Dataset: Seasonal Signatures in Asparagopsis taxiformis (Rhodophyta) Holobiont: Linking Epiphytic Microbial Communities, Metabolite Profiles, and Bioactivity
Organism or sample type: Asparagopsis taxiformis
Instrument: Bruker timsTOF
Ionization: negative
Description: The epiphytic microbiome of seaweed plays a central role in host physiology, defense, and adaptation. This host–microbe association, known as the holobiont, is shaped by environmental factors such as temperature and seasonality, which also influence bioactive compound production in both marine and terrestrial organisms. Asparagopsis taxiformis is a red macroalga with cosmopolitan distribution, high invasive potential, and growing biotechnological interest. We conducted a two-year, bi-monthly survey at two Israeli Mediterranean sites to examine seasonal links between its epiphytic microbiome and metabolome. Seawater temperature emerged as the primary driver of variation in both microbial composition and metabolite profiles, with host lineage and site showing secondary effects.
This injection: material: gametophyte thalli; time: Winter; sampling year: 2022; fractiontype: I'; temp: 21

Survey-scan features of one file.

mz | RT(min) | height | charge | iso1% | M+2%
410.2664 | 9.50 | 2.6e3 | - | - | -
488.2570 | 9.50 | 1.9e3 | - | - | -
597.4747 | 9.50 | 1.8e3 | - | - | -
297.2802 | 9.53 | 3.3e3 | - | - | -
652.2874 | 9.53 | 2.6e3 | - | - | -
172.9108 | 9.53 | 1.5e3 | - | - | -
704.4684 | 9.56 | 2.4e3 | - | - | -
717.4735 | 9.56 | 1.9e3 | - | - | -
725.5759 | 9.56 | 1.6e3 | - | - | -
365.2191 | 9.56 | 1.3e3 | - | - | -
865.4073 | 9.59 | 2.1e3 | - | - | -
328.2864 | 9.59 | 2.0e3 | - | - | -
383.1752 | 9.59 | 1.5e3 | - | - | -
555.2673 | 9.65 | 2.9e3 | - | - | -
411.1699 | 9.65 | 2.3e3 | - | - | -
243.1803 | 9.65 | 2.0e3 | - | - | -
625.5601 | 9.68 | 3.3e3 | - | - | -
645.4738 | 9.68 | 3.0e3 | 1 | 57 | -
669.6222 | 9.72 | 2.2e3 | - | - | -
536.2950 | 9.78 | 2.8e3 | - | - | -
783.5249 | 9.78 | 2.4e3 | - | - | -
695.4877 | 9.78 | 1.5e3 | - | - | -
456.2700 | 9.78 | 1.4e3 | - | - | -
446.2418 | 9.78 | 1.3e3 | - | - | -
666.3025 | 9.81 | 3.2e3 | - | - | -
305.0039 | 9.81 | 2.7e3 | - | - | -
345.0159 | 9.81 | 2.6e3 | - | - | -
929.3599 | 9.81 | 2.1e3 | - | - | -
696.6156 | 9.81 | 1.8e3 | - | - | -
421.2812 | 9.81 | 1.8e3 | - | - | -
435.2971 | 9.81 | 1.6e3 | - | - | -
236.1057 | 9.81 | 1.5e3 | - | - | -
612.2720 | 9.84 | 3.4e3 | - | - | -
468.2509 | 9.84 | 2.1e3 | - | - | -
448.2438 | 9.84 | 2.0e3 | - | - | -
628.4619 | 9.84 | 2.0e3 | - | - | -
681.5524 | 9.84 | 1.8e3 | - | - | -
732.5913 | 9.84 | 1.5e3 | - | - | -
587.4362 | 9.87 | 2.7e3 | - | - | -
809.5418 | 9.87 | 1.6e3 | - | - | -
297.2439 | 9.90 | 1.4e3 | - | - | -
903.6221 | 10.00 | 2.1e3 | - | - | -
479.3745 | 10.03 | 2.9e3 | - | - | -
481.3029 | 10.03 | 2.4e3 | - | - | -
239.0604 | 10.03 | 1.9e3 | - | - | -
511.2608 | 10.03 | 1.7e3 | - | - | -
741.5157 | 10.03 | 1.7e3 | - | - | -
556.2693 | 10.03 | 1.6e3 | - | - | -
935.5944 | 10.06 | 3.0e3 | - | - | -
925.5667 | 10.06 | 2.0e3 | - | - | -
424.4246 | 10.06 | 1.9e3 | - | - | -
212.0754 | 10.06 | 1.3e3 | - | - | -
367.3577 | 10.12 | 3.3e3 | - | - | -
550.4485 | 10.12 | 2.2e3 | - | - | -
644.5236 | 10.12 | 1.6e3 | - | - | -
130.9927 | 10.12 | 1.2e3 | - | - | -
807.5315 | 10.15 | 1.7e3 | - | - | -
767.5318 | 10.19 | 1.5e3 | - | - | -
626.2714 | 10.22 | 2.8e3 | - | - | -
603.4670 | 10.25 | 2.6e3 | - | - | -
442.2657 | 10.25 | 1.9e3 | - | - | -
623.4898 | 10.28 | 2.7e3 | - | - | -
889.4636 | 10.28 | 2.4e3 | - | - | -
236.9166 | 10.28 | 2.2e3 | - | - | -
771.5201 | 10.28 | 1.2e3 | - | - | -
733.5057 | 10.31 | 1.5e3 | - | - | -
818.3085 | 10.34 | 3.0e3 | 1 | 37 | -
785.4978 | 10.34 | 2.0e3 | - | - | -
395.3901 | 10.34 | 1.9e3 | - | - | -
421.1493 | 10.34 | 1.6e3 | - | - | -
332.2955 | 10.37 | 2.9e3 | - | - | -
405.0372 | 10.37 | 2.6e3 | - | - | -
678.2784 | 10.37 | 2.5e3 | 1 | 57 | -
677.2802 | 10.37 | 2.2e3 | - | - | -
556.3027 | 10.37 | 2.0e3 | - | - | -
641.3060 | 10.37 | 1.2e3 | - | - | -
517.2856 | 10.41 | 2.0e3 | - | - | -
765.5274 | 10.41 | 1.5e3 | - | - | -
847.5613 | 10.44 | 3.2e3 | - | - | -
789.5739 | 10.44 | 2.9e3 | 1 | 55 | -
683.4924 | 10.44 | 1.7e3 | - | - | -
885.5741 | 10.47 | 2.8e3 | 1 | 64 | -
775.5579 | 10.47 | 1.8e3 | - | - | -
271.2284 | 10.47 | 1.3e3 | - | - | -
378.2968 | 10.47 | 1.3e3 | - | - | -
853.4888 | 10.50 | 2.9e3 | - | - | -
343.2681 | 10.50 | 2.0e3 | - | - | -
223.0286 | 10.50 | 1.8e3 | - | - | -
769.4909 | 10.50 | 1.4e3 | - | - | -
526.3139 | 10.50 | 1.1e3 | - | - | -
699.5061 | 10.53 | 2.9e3 | - | - | -
383.1751 | 10.53 | 2.5e3 | - | - | -
961.6100 | 10.53 | 2.0e3 | - | - | -
595.4591 | 10.53 | 1.4e3 | - | - | -
811.5144 | 10.56 | 2.3e3 | - | - | -
662.3290 | 10.56 | 1.9e3 | - | - | -
367.2627 | 10.56 | 1.7e3 | - | - | -
172.9108 | 10.56 | 1.5e3 | - | - | -
299.0450 | 10.59 | 3.4e3 | - | - | -
724.4569 | 10.59 | 2.7e3 | - | - | -
